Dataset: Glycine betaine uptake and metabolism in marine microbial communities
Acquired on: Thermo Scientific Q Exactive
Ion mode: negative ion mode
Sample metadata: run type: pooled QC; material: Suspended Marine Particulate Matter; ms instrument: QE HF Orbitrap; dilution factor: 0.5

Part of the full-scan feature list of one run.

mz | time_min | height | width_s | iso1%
60.9831 | 11.23 | 1.4e6 | 8 | -
90.9703 | 11.26 | 1.5e6 | 44 | -
60.8697 | 11.26 | 8.7e5 | 5 | -
107.0353 | 11.37 | 1.1e6 | 5 | -
109.0397 | 11.37 | 1.1e6 | 5 | -
100.9846 | 11.40 | 1.6e6 | 4 | -
122.9666 | 11.40 | 8.7e5 | 4 | -
80.0106 | 11.40 | 8.5e5 | 4 | -
105.9349 | 11.40 | 7.3e5 | 4 | -
94.9795 | 11.46 | 1.1e6 | 40 | -
60.9959 | 11.49 | 6.4e6 | 27 | -
60.9832 | 11.49 | 1.5e6 | 6 | -
90.9703 | 11.52 | 1.7e6 | 18 | -
60.9831 | 11.57 | 1.3e6 | 9 | -
100.9845 | 11.57 | 1.1e6 | 4 | -
106.0400 | 11.59 | 5.2e6 | 6 | -
107.0353 | 11.59 | 1.8e6 | 6 | -
109.0397 | 11.59 | 1.3e6 | 9 | -
132.0558 | 11.59 | 1.2e6 | 7 | -
83.0240 | 11.59 | 1.1e6 | 9 | -
145.0512 | 11.59 | 9.7e5 | 6 | -
91.0291 | 11.59 | 6.7e5 | 9 | -
61.0006 | 11.60 | 1.4e6 | 51 | -
60.9957 | 11.71 | 6.6e6 | 8 | -
60.9831 | 11.76 | 1.4e6 | 12 | -
60.8696 | 11.78 | 7.2e5 | 5 | -
60.8696 | 11.87 | 7.1e5 | 7 | -
106.0400 | 11.89 | 5.7e6 | 22 | -
107.0353 | 11.89 | 2.2e6 | 5 | -
83.0240 | 11.89 | 1.6e6 | 12 | -
109.0397 | 11.89 | 1.5e6 | 14 | -
145.0511 | 11.89 | 1.1e6 | 5 | -
91.0291 | 11.89 | 8.2e5 | 10 | -
353.1498 | 11.90 | 1.7e6 | 13 | -
61.0022 | 11.92 | 6.5e5 | 9 | -
90.9703 | 11.93 | 1.7e6 | 12 | -
60.9833 | 11.93 | 1.3e6 | 12 | -
90.9703 | 11.99 | 1.7e6 | 10 | -
61.0003 | 11.99 | 1.5e6 | 22 | -
60.9825 | 11.99 | 8.1e5 | 5 | -
351.0415 | 12.01 | 7.6e5 | 12 | -
60.9958 | 12.06 | 6.5e6 | 55 | -
61.0008 | 12.12 | 1.3e6 | 7 | -
60.8697 | 12.18 | 8.1e5 | 11 | -
61.1145 | 12.18 | 8.0e5 | 15 | -
317.0553 | 12.20 | 1.8e6 | 9 | 11
60.9833 | 12.20 | 1.6e6 | 22 | -
146.0451 | 12.23 | 1.9e6 | 10 | -
60.9829 | 12.24 | 1.3e6 | 7 | -
106.0400 | 12.32 | 4.6e6 | 9 | 6
61.0006 | 12.32 | 1.5e6 | 44 | -
90.9703 | 12.46 | 1.7e6 | 22 | -
61.0169 | 12.51 | 7.8e5 | 4 | -
117.0183 | 12.55 | 7.6e5 | 12 | -
121.0435 | 12.56 | 2.3e6 | 10 | -
60.8697 | 12.56 | 7.2e5 | 14 | -
61.0013 | 12.62 | 1.2e6 | 10 | -
60.9825 | 12.62 | 1.1e6 | 6 | -
106.0400 | 12.67 | 5.9e6 | 12 | -
107.0353 | 12.67 | 2.1e6 | 13 | -
60.9830 | 12.69 | 1.4e6 | 9 | -
65.0134 | 12.70 | 6.7e5 | 8 | -
353.1499 | 12.72 | 1.6e6 | 11 | -
60.8697 | 12.74 | 8.4e5 | 17 | -
61.0007 | 12.83 | 1.5e6 | 27 | -
106.0400 | 12.86 | 8.7e6 | 4 | 5
107.0353 | 12.86 | 3.2e6 | 4 | -
109.0397 | 12.86 | 1.9e6 | 5 | -
90.9703 | 12.86 | 1.7e6 | 10 | -
132.0558 | 12.86 | 1.7e6 | 4 | -
145.0512 | 12.86 | 1.3e6 | 5 | -
83.0240 | 12.86 | 1.2e6 | 5 | -
91.0291 | 12.86 | 1.0e6 | 5 | -
136.0507 | 12.86 | 8.7e5 | 4 | -
148.0508 | 12.86 | 8.5e5 | 4 | -
131.0354 | 12.86 | 7.4e5 | 6 | -
163.0619 | 12.86 | 7.1e5 | 5 | -
130.0402 | 12.86 | 7.0e5 | 4 | -
157.0513 | 12.86 | 7.0e5 | 4 | -
171.0670 | 12.86 | 6.7e5 | 4 | -
60.9830 | 12.89 | 1.3e6 | 5 | -
60.9831 | 12.97 | 1.4e6 | 12 | -
74.9927 | 12.97 | 1.1e6 | 263 | -
165.0187 | 12.99 | 1.5e6 | 11 | -
90.9703 | 13.00 | 1.7e6 | 15 | -
60.8696 | 13.02 | 7.6e5 | 8 | -
60.9833 | 13.10 | 1.4e6 | 12 | -
60.8697 | 13.11 | 8.6e5 | 9 | -
133.0134 | 13.11 | 6.9e5 | 16 | -
61.0006 | 13.16 | 1.5e6 | 37 | -
90.9702 | 13.22 | 1.8e6 | 17 | -
60.9830 | 13.29 | 1.5e6 | 11 | -
60.9957 | 13.32 | 6.5e6 | 32 | -
106.0400 | 13.38 | 7.9e6 | 5 | 5
109.0397 | 13.38 | 2.2e6 | 5 | -
132.0558 | 13.38 | 1.9e6 | 4 | -
83.0240 | 13.38 | 1.9e6 | 4 | -
145.0512 | 13.38 | 1.5e6 | 4 | -
148.0508 | 13.38 | 7.8e5 | 8 | -
131.0354 | 13.38 | 7.4e5 | 8 | -
136.0507 | 13.38 | 7.2e5 | 6 | -
82.0287 | 13.38 | 7.0e5 | 4 | -
107.0353 | 13.40 | 3.0e6 | 4 | -
91.0291 | 13.40 | 8.7e5 | 10 | -
61.0169 | 13.43 | 6.6e5 | 6 | -
60.9831 | 13.56 | 1.5e6 | 11 | -
145.0512 | 13.62 | 8.3e5 | 9 | -
60.8697 | 13.71 | 7.6e5 | 16 | -
106.0400 | 13.80 | 9.7e6 | 4 | 5
107.0353 | 13.80 | 3.4e6 | 4 | -
109.0397 | 13.80 | 2.7e6 | 4 | -
83.0240 | 13.80 | 2.4e6 | 4 | -
145.0512 | 13.80 | 2.0e6 | 4 | -
132.0558 | 13.80 | 1.7e6 | 4 | -
91.0291 | 13.80 | 1.3e6 | 4 | -
65.0134 | 13.80 | 1.1e6 | 5 | -
136.0508 | 13.80 | 1.0e6 | 5 | -
148.0508 | 13.80 | 1.0e6 | 5 | -
92.0243 | 13.80 | 9.3e5 | 5 | -
131.0355 | 13.80 | 8.9e5 | 4 | -
68.0131 | 13.80 | 8.1e5 | 4 | -
163.0619 | 13.80 | 8.1e5 | 4 | -
122.0350 | 13.80 | 8.1e5 | 7 | -
134.0351 | 13.80 | 7.7e5 | 5 | -
105.0448 | 13.80 | 7.6e5 | 4 | -
120.0558 | 13.80 | 6.9e5 | 5 | -
82.0399 | 13.80 | 6.6e5 | 6 | -
90.9703 | 13.84 | 1.8e6 | 36 | -
106.0400 | 13.91 | 3.7e6 | 18 | -
60.8697 | 13.93 | 8.4e5 | 16 | -
65.0134 | 14.01 | 9.7e5 | 5 | -
140.9765 | 14.04 | 4.0e6 | 4 | -
95.9831 | 14.04 | 2.0e6 | 5 | -
60.9828 | 14.07 | 1.2e6 | 6 | -
97.9583 | 14.10 | 3.1e6 | 4 | -
62.9961 | 14.12 | 8.4e6 | 719 | -
60.9919 | 14.13 | 7.5e8 | 719 | -
118.9410 | 14.15 | 1.7e6 | 24 | -
96.9763 | 14.15 | 8.9e5 | 14 | -
97.9584 | 14.16 | 4.5e6 | 9 | -
176.9164 | 14.16 | 9.0e5 | 14 | -
96.9590 | 14.18 | 5.5e8 | 14 | 0
194.9271 | 14.18 | 9.6e7 | 15 | 0
216.9093 | 14.18 | 3.3e6 | 17 | -
314.8649 | 14.18 | 1.7e6 | 14 | 18
88.9869 | 14.18 | 1.6e6 | 24 | -
195.9266 | 14.18 | 1.4e6 | 15 | -
136.9392 | 14.18 | 1.1e6 | 22 | -
79.9562 | 14.19 | 2.0e6 | 14 | -
330.8425 | 14.21 | 1.1e6 | 15 | -
96.9412 | 14.21 | 8.7e5 | 11 | -
216.8968 | 14.21 | 8.3e5 | 15 | -
61.0006 | 14.26 | 1.7e6 | 42 | -
109.0397 | 14.26 | 1.1e6 | 12 | -
152.9168 | 14.26 | 9.2e5 | 21 | -
106.0400 | 14.28 | 6.0e6 | 6 | -
107.0353 | 14.28 | 2.1e6 | 11 | -
83.0240 | 14.28 | 1.3e6 | 4 | -
145.0512 | 14.28 | 8.9e5 | 13 | -
91.0291 | 14.28 | 6.9e5 | 12 | -
61.9952 | 14.31 | 1.1e7 | 719 | -
60.9830 | 14.34 | 1.5e6 | 10 | -
61.0170 | 14.34 | 9.2e5 | 12 | -
60.9672 | 14.37 | 7.2e5 | 6 | -
60.8697 | 14.39 | 8.5e5 | 12 | -
60.9831 | 14.53 | 1.4e6 | 7 | -
60.8697 | 14.53 | 7.8e5 | 13 | -
60.9832 | 14.63 | 1.2e6 | 4 | -
106.0400 | 14.64 | 2.3e6 | 7 | -
61.1145 | 14.66 | 9.0e5 | 41 | -
60.9958 | 14.67 | 6.6e6 | 45 | -
60.9831 | 14.77 | 1.5e6 | 29 | -
61.0013 | 14.80 | 1.1e6 | 8 | -
60.8697 | 14.80 | 8.4e5 | 9 | -
90.9702 | 14.82 | 1.7e6 | 32 | -
61.0004 | 14.88 | 1.4e6 | 29 | -
60.8697 | 14.94 | 6.9e5 | 18 | -
60.9831 | 14.99 | 1.3e6 | 14 | -
90.9702 | 15.18 | 1.8e6 | 11 | -
106.0400 | 15.21 | 5.2e6 | 5 | -
107.0353 | 15.21 | 2.2e6 | 5 | -
109.0397 | 15.21 | 1.3e6 | 6 | -
132.0558 | 15.21 | 1.1e6 | 5 | -
83.0240 | 15.21 | 9.6e5 | 7 | -
60.8697 | 15.26 | 7.0e5 | 12 | -
61.0011 | 15.27 | 1.2e6 | 10 | -
60.9830 | 15.38 | 1.3e6 | 16 | -
106.0400 | 15.42 | 5.2e6 | 8 | -
107.0353 | 15.42 | 1.9e6 | 8 | -
109.0397 | 15.42 | 1.6e6 | 7 | -
132.0558 | 15.42 | 1.0e6 | 8 | -
145.0511 | 15.42 | 7.1e5 | 8 | -
60.8697 | 15.46 | 7.4e5 | 10 | -
83.0240 | 15.48 | 1.8e6 | 4 | -
91.0291 | 15.48 | 1.0e6 | 4 | -
68.0131 | 15.48 | 6.6e5 | 9 | -
60.9822 | 15.49 | 9.8e5 | 6 | -
61.0005 | 15.54 | 1.4e6 | 24 | -
60.9831 | 15.59 | 1.3e6 | 11 | -
116.9275 | 15.61 | 9.9e5 | 23 | -
106.0400 | 15.64 | 5.7e6 | 5 | 5
107.0353 | 15.64 | 2.2e6 | 5 | -
109.0397 | 15.64 | 1.6e6 | 10 | -
65.0134 | 15.64 | 1.3e6 | 7 | -
132.0558 | 15.64 | 1.2e6 | 5 | -
91.0291 | 15.64 | 8.4e5 | 5 | -
145.0511 | 15.64 | 8.4e5 | 5 | -
131.0354 | 15.64 | 6.9e5 | 7 | -
148.0508 | 15.64 | 6.8e5 | 5 | -
163.0618 | 15.64 | 6.7e5 | 5 | -
60.8696 | 15.73 | 7.2e5 | 5 | -
61.0005 | 15.80 | 1.5e6 | 43 | -
106.0400 | 15.83 | 7.2e6 | 3 | -
107.0353 | 15.83 | 2.8e6 | 4 | -
109.0397 | 15.83 | 2.3e6 | 4 | -
83.0239 | 15.83 | 2.2e6 | 4 | -
91.0291 | 15.83 | 1.2e6 | 4 | -
145.0511 | 15.83 | 1.0e6 | 4 | -
65.0134 | 15.83 | 9.6e5 | 4 | -
68.0130 | 15.83 | 9.5e5 | 4 | -
92.0243 | 15.83 | 7.6e5 | 4 | -
136.0507 | 15.83 | 7.4e5 | 4 | -
131.0354 | 15.83 | 7.0e5 | 4 | -
60.9827 | 15.84 | 1.3e6 | 7 | -
60.9958 | 15.94 | 6.7e6 | 10 | -
60.9832 | 15.95 | 1.3e6 | 8 | -
107.0352 | 15.98 | 2.5e6 | 7 | -
109.0397 | 15.98 | 1.9e6 | 6 | -
83.0239 | 15.98 | 1.6e6 | 7 | -
145.0512 | 15.98 | 1.1e6 | 7 | -
136.0507 | 15.98 | 7.3e5 | 5 | -
163.0618 | 15.98 | 6.9e5 | 6 | -
60.9830 | 16.15 | 1.3e6 | 17 | -
60.8697 | 16.19 | 8.6e5 | 6 | -
90.9702 | 16.31 | 2.0e6 | 84 | -
60.9958 | 16.34 | 6.3e6 | 40 | -
60.9831 | 16.34 | 1.3e6 | 13 | -
60.9829 | 16.42 | 1.3e6 | 9 | -
94.9920 | 16.44 | 8.3e5 | 100 | -
74.9927 | 16.51 | 1.3e6 | 424 | -
106.0400 | 16.58 | 5.2e6 | 16 | -
68.0130 | 16.58 | 8.4e5 | 8 | -
61.0008 | 16.62 | 1.2e6 | 5 | -
107.0353 | 16.70 | 2.0e6 | 13 | -
90.9702 | 16.70 | 1.8e6 | 6 | -
61.0004 | 16.70 | 1.6e6 | 53 | -
145.0512 | 16.72 | 7.4e5 | 5 | -
60.9880 | 16.73 | 7.3e6 | 192 | -
60.9833 | 16.81 | 1.5e6 | 12 | -
148.0508 | 17.11 | 7.3e5 | 5 | -
60.9831 | 17.13 | 1.5e6 | 13 | -
60.8696 | 17.16 | 6.7e5 | 10 | -
106.0400 | 17.17 | 5.0e6 | 16 | -
109.0397 | 17.17 | 1.6e6 | 18 | -
132.0558 | 17.17 | 1.3e6 | 16 | -
107.0352 | 17.19 | 1.8e6 | 10 | -
145.0511 | 17.22 | 8.0e5 | 17 | -
60.9830 | 17.25 | 1.3e6 | 12 | -
60.8697 | 17.30 | 7.7e5 | 11 | -
61.0005 | 17.31 | 1.5e6 | 20 | -
60.9834 | 17.39 | 1.5e6 | 18 | -
107.0353 | 17.49 | 1.9e6 | 6 | -
131.0354 | 17.49 | 6.6e5 | 7 | -
60.8697 | 17.50 | 8.2e5 | 8 | -
61.0015 | 17.50 | 7.8e5 | 3 | -
90.9703 | 17.58 | 2.1e6 | 81 | -
94.9920 | 17.58 | 1.2e6 | 60 | -
61.0006 | 17.60 | 1.6e6 | 32 | -
60.9831 | 17.66 | 1.6e6 | 18 | -
61.0023 | 17.66 | 9.0e5 | 4 | -
61.0011 | 17.66 | 7.7e5 | 5 | -
60.9879 | 17.77 | 6.9e6 | 24 | -
83.0240 | 17.79 | 1.8e6 | 8 | -
145.0512 | 17.79 | 1.0e6 | 7 | -
61.1145 | 17.79 | 9.4e5 | 20 | -
60.8697 | 17.79 | 9.1e5 | 7 | -
61.0013 | 17.82 | 1.3e6 | 6 | -
106.0400 | 17.83 | 6.7e6 | 7 | 6
109.0397 | 17.83 | 1.9e6 | 13 | -
132.0558 | 17.83 | 1.4e6 | 9 | -
91.0291 | 17.83 | 1.2e6 | 7 | -
68.0131 | 17.83 | 7.9e5 | 7 | -
92.0243 | 17.83 | 7.6e5 | 7 | -
136.0508 | 17.83 | 7.4e5 | 7 | -
65.0134 | 17.83 | 7.3e5 | 7 | -
131.0355 | 17.83 | 6.9e5 | 8 | -
122.0350 | 17.83 | 6.8e5 | 7 | -
145.0512 | 17.93 | 8.4e5 | 6 | -
60.9830 | 17.94 | 1.4e6 | 9 | -
145.0512 | 18.02 | 1.1e6 | 8 | -
148.0508 | 18.02 | 8.5e5 | 7 | -
65.0134 | 18.02 | 8.4e5 | 4 | -
131.0354 | 18.02 | 7.8e5 | 7 | -
120.0557 | 18.02 | 7.3e5 | 6 | -
118.0400 | 18.02 | 7.3e5 | 6 | -
61.0171 | 18.02 | 6.7e5 | 6 | -
106.0400 | 18.04 | 7.0e6 | 8 | -
107.0353 | 18.04 | 2.6e6 | 8 | -
60.8696 | 18.04 | 7.8e5 | 8 | -
163.0618 | 18.04 | 7.0e5 | 7 | -
122.0350 | 18.04 | 6.8e5 | 8 | -
121.0510 | 18.04 | 6.5e5 | 8 | -
94.9920 | 18.08 | 1.3e6 | 48 | -
60.9880 | 18.15 | 6.8e6 | 9 | -
60.9832 | 18.15 | 1.5e6 | 18 | -
60.9830 | 18.29 | 1.4e6 | 16 | -
60.9824 | 18.32 | 9.4e5 | 5 | -
68.0130 | 18.40 | 8.0e5 | 5 | -
61.0008 | 18.43 | 1.5e6 | 7 | -
94.9919 | 18.46 | 1.3e6 | 6 | -
90.9702 | 18.48 | 1.9e6 | 4 | -
60.9831 | 18.51 | 1.4e6 | 15 | -
107.0353 | 18.60 | 1.8e6 | 14 | -
60.8696 | 18.70 | 6.9e5 | 14 | -
90.9703 | 18.71 | 2.0e6 | 27 | -
61.0006 | 18.74 | 1.5e6 | 12 | -
60.8697 | 18.84 | 6.7e5 | 12 | -
60.9832 | 18.87 | 1.4e6 | 16 | -
94.9920 | 18.96 | 1.5e6 | 29 | -
60.9958 | 19.00 | 6.8e6 | 86 | -
94.9919 | 19.04 | 1.6e6 | 9 | -
60.9831 | 19.04 | 1.5e6 | 6 | -
60.9880 | 19.07 | 6.8e6 | 55 | -
60.9831 | 19.11 | 1.4e6 | 4 | -
60.9958 | 19.25 | 7.1e6 | 22 | -
60.8697 | 19.28 | 6.6e5 | 8 | -
68.0130 | 19.33 | 9.1e5 | 7 | -
60.9879 | 19.34 | 6.4e6 | 7 | -
109.0397 | 19.36 | 2.1e6 | 9 | 7
65.0133 | 19.36 | 1.1e6 | 6 | -
60.0080 | 19.40 | 1.6e6 | 315 | -
60.9831 | 19.42 | 1.4e6 | 6 | -
61.0169 | 19.45 | 7.1e5 | 4 | -
61.0010 | 19.47 | 1.3e6 | 8 | -
60.8697 | 19.47 | 7.2e5 | 11 | -
107.0352 | 19.50 | 1.7e6 | 5 | -
61.0006 | 19.50 | 1.6e6 | 32 | -
90.9703 | 19.53 | 2.2e6 | 60 | -
83.0240 | 19.53 | 2.1e6 | 6 | -
94.9920 | 19.53 | 1.9e6 | 20 | -
68.0131 | 19.53 | 1.1e6 | 5 | -
91.0291 | 19.53 | 9.7e5 | 7 | -
82.0287 | 19.53 | 8.3e5 | 6 | -
92.0243 | 19.53 | 7.1e5 | 6 | -
60.9829 | 19.58 | 1.3e6 | 14 | -
61.0016 | 19.59 | 1.2e6 | 8 | -
60.8696 | 19.70 | 7.8e5 | 11 | -
60.8696 | 19.75 | 8.0e5 | 8 | -
145.0512 | 19.81 | 1.3e6 | 10 | -
148.0508 | 19.81 | 9.9e5 | 10 | -
163.0619 | 19.81 | 7.8e5 | 6 | -
131.0354 | 19.81 | 6.7e5 | 4 | -
60.9830 | 19.86 | 1.2e6 | 6 | -
60.9958 | 19.88 | 6.6e6 | 5 | -
61.0014 | 19.88 | 1.4e6 | 6 | -
94.9919 | 19.91 | 2.1e6 | 16 | -
136.0507 | 19.91 | 7.6e5 | 10 | -
65.0134 | 20.00 | 7.8e5 | 10 | -
60.8696 | 20.00 | 7.8e5 | 5 | -
90.9702 | 20.03 | 2.0e6 | 7 | -
60.9829 | 20.03 | 1.5e6 | 8 | -
60.9879 | 20.11 | 7.2e6 | 11 | -
60.9958 | 20.30 | 6.6e6 | 64 | -
60.9832 | 20.30 | 1.5e6 | 28 | -
94.9919 | 20.38 | 1.8e6 | 18 | -
60.8697 | 20.38 | 7.9e5 | 16 | -
60.9880 | 20.44 | 7.1e6 | 53 | -
60.9830 | 20.44 | 1.3e6 | 8 | -
109.0397 | 20.49 | 2.3e6 | 12 | -
100.9845 | 20.49 | 1.5e6 | 21 | -
68.0130 | 20.51 | 1.1e6 | 5 | -
91.0291 | 20.51 | 9.5e5 | 27 | -
148.0508 | 20.51 | 7.7e5 | 13 | -
92.0243 | 20.51 | 7.4e5 | 7 | -
65.0134 | 20.51 | 7.0e5 | 8 | -
122.0350 | 20.51 | 6.7e5 | 27 | -
82.0287 | 20.51 | 6.5e5 | 7 | -
60.9828 | 20.58 | 1.3e6 | 10 | -
61.0005 | 20.63 | 1.4e6 | 45 | -
61.0010 | 20.68 | 1.2e6 | 6 | -
60.8696 | 20.68 | 7.2e5 | 8 | -
94.9919 | 20.69 | 1.7e6 | 7 | -
100.9845 | 20.71 | 1.6e6 | 34 | -
60.9826 | 20.79 | 1.2e6 | 11 | -
94.9919 | 20.80 | 1.7e6 | 15 | -
109.0397 | 20.88 | 2.4e6 | 24 | 6
82.0287 | 20.88 | 6.8e5 | 12 | -
60.8697 | 20.96 | 7.6e5 | 12 | -
60.9831 | 20.99 | 1.4e6 | 24 | -
91.0291 | 21.01 | 1.3e6 | 19 | -
122.0350 | 21.01 | 8.6e5 | 7 | -
90.9703 | 21.07 | 2.0e6 | 52 | -
61.0006 | 21.10 | 1.3e6 | 26 | -
60.8698 | 21.12 | 7.1e5 | 6 | -
60.9831 | 21.20 | 1.4e6 | 22 | -
100.9845 | 21.23 | 1.3e6 | 5 | -
94.9919 | 21.26 | 1.9e6 | 9 | -
60.9959 | 21.28 | 6.7e6 | 19 | -
60.9880 | 21.37 | 6.6e6 | 17 | -
60.8697 | 21.42 | 9.1e5 | 7 | -
